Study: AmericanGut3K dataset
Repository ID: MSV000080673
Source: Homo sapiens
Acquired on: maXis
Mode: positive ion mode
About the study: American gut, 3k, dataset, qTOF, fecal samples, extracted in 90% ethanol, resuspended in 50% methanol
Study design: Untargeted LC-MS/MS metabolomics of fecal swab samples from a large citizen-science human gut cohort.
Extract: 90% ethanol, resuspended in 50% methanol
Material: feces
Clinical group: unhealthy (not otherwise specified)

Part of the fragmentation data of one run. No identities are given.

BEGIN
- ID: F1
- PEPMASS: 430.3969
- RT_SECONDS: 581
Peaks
97.094/4
137.060/4
175.077/6
178.997/5
179.146/6
215.144/5
227.102/5
257.238/4
309.280/10
310.299/7
311.295/100
312.299/22
349.161/5
372.335/4
375.118/4
399.282/6
415.250/7
427.247/6
427.299/3
427.947/6
428.199/3
428.302/31
428.361/11
430.392/65
END

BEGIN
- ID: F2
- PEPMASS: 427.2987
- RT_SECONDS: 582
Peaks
107.961/4
121.029/3
121.100/6
123.115/5
137.131/9
162.083/5
202.149/4
203.881/3
205.198/5
295.171/6
309.210/6
309.280/11
310.273/5
311.291/22
313.059/4
326.982/3
336.316/4
341.201/5
366.052/9
381.131/5
388.000/5
410.337/5
424.495/8
425.284/6
425.350/8
425.477/4
427.304/100
END

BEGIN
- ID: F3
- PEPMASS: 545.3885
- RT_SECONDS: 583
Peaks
108.042/37
124.939/28
149.043/30
174.074/36
176.134/36
193.133/47
201.050/47
215.131/47
217.194/39
221.063/33
240.891/39
241.267/32
251.079/32
283.260/26
307.199/30
316.215/33
374.276/29
421.231/26
431.349/37
479.317/100
480.335/28
500.470/30
524.965/34
528.320/38
542.449/38
542.543/33
543.400/43
543.591/33
END

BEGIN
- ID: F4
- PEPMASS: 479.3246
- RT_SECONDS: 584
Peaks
98.985/35
124.937/5
185.120/5
191.140/5
215.128/4
225.104/5
256.310/5
263.830/5
268.170/5
269.010/4
299.202/6
311.139/18
311.254/5
354.696/5
361.305/6
399.301/6
420.239/5
423.217/5
431.346/6
435.369/8
459.277/5
462.003/8
476.309/6
476.352/5
476.408/5
477.258/4
477.385/6
479.322/100
END

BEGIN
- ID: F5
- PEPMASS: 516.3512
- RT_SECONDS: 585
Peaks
118.975/5
135.104/3
174.072/4
190.899/3
202.969/4
203.859/6
240.269/10
311.124/4
311.291/6
349.980/3
351.265/3
381.101/3
422.469/16
458.157/3
459.214/3
466.008/4
467.243/4
469.317/8
479.324/23
494.013/4
513.349/5
513.416/5
513.870/3
514.342/6
514.447/7
514.484/5
514.536/100
516.347/27
END

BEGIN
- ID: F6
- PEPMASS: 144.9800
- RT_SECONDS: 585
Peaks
84.961/6
121.964/100
123.962/4
131.963/15
144.980/23
END

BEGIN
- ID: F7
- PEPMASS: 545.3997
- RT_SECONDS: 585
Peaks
133.087/8
145.093/11
185.114/9
192.989/9
201.162/10
209.931/8
239.142/6
245.070/8
251.051/9
251.080/24
252.133/9
255.235/10
263.831/8
283.265/13
311.299/9
343.172/11
374.114/7
381.137/9
387.247/7
479.324/41
517.014/17
523.399/6
542.429/11
543.187/8
543.385/18
543.457/13
543.570/14
545.398/100
END

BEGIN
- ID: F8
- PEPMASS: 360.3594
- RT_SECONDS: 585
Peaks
95.076/3
119.084/8
127.109/3
149.131/4
154.095/3
174.990/4
207.902/3
236.994/3
255.195/5
258.128/2
259.154/2
268.299/25
269.304/6
270.315/4
287.192/3
289.009/3
322.127/3
348.986/3
358.192/7
358.224/2
360.362/100
END

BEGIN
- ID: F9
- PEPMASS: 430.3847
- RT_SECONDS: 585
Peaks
90.977/6
98.984/6
133.062/4
182.086/4
200.975/5
309.283/23
310.289/9
311.200/5
311.297/95
312.289/29
313.313/11
331.260/5
360.991/4
362.227/5
371.079/7
371.167/6
383.169/5
395.243/5
403.263/6
415.263/10
427.711/7
428.306/24
428.373/29
430.389/100
END

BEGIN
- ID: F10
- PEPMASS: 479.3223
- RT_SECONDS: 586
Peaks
90.978/6
95.084/5
98.983/47
133.085/5
177.114/4
215.141/6
239.134/9
251.077/5
267.178/8
268.163/4
269.252/6
283.268/4
291.076/5
311.146/6
322.149/5
324.156/4
353.684/6
355.152/4
364.184/5
391.119/4
435.361/6
438.987/4
459.282/5
459.966/5
463.101/4
476.403/4
477.457/6
479.323/100
END

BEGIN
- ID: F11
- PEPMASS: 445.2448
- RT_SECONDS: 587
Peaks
85.099/7
121.021/5
135.076/8
140.081/7
277.148/8
300.060/7
311.296/7
313.299/5
341.187/10
345.813/5
351.314/15
361.030/4
399.236/27
400.238/5
400.876/7
426.071/10
442.382/10
442.453/5
442.997/7
443.301/51
443.335/68
445.240/100
END

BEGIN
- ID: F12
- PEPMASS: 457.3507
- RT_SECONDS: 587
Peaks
132.984/4
141.000/4
144.941/4
152.059/5
172.041/3
202.108/5
212.235/13
213.243/5
226.252/5
243.137/4
263.046/3
286.985/3
291.088/3
319.993/5
326.853/7
342.290/7
366.412/14
368.360/4
393.351/3
396.361/3
397.197/4
399.217/3
414.258/3
439.309/3
441.314/3
454.006/4
455.346/9
457.347/100
END
